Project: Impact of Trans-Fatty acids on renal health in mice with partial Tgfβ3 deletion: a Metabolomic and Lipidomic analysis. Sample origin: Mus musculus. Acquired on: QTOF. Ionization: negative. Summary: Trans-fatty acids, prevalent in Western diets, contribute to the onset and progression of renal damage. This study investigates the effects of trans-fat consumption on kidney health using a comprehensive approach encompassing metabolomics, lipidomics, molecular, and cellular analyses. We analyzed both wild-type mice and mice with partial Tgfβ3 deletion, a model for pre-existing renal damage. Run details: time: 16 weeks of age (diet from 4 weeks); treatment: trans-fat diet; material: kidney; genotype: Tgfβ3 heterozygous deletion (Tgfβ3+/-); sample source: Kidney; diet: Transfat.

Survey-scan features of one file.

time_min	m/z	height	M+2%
4.53	184.877	8.4e2	-
4.58	241.059	9.4e2	-
4.65	236.951	1.0e3	-
4.65	255.942	9.2e2	-
4.68	546.282	1.4e3	-
4.68	526.305	1.0e3	-
4.70	502.224	2.9e3	-
4.72	194.924	9.6e2	-
4.73	451.283	1.3e3	-
4.73	283.008	9.1e2	-
4.75	152.899	9.6e2	-
4.82	352.857	1.6e3	-
4.82	376.951	1.0e3	-
4.88	196.970	1.3e3	-
4.90	349.237	2.0e3	-
4.90	411.206	1.7e3	-
4.90	620.233	1.6e3	-
4.90	507.222	9.0e2	-
4.90	486.229	8.7e2	-
4.92	427.179	2.3e3	-
4.92	448.170	8.7e2	-
4.93	443.223	2.5e3	-
4.93	472.177	2.4e3	-
4.93	429.243	1.4e3	-
4.93	391.223	1.1e3	-
4.93	417.151	1.1e3	-
4.93	381.174	9.6e2	-
4.93	242.976	8.8e2	-
4.95	415.227	2.2e3	-
4.95	410.177	1.0e3	-
4.95	489.249	1.0e3	-
4.95	625.105	9.3e2	-
4.95	383.188	8.6e2	-
4.97	295.990	1.1e3	-
4.97	738.474	8.9e2	-
4.98	482.166	3.0e3	67
4.98	447.271	2.8e3	-
4.98	570.212	2.5e3	-
4.98	429.190	1.2e3	-
5.02	500.228	1.0e3	-
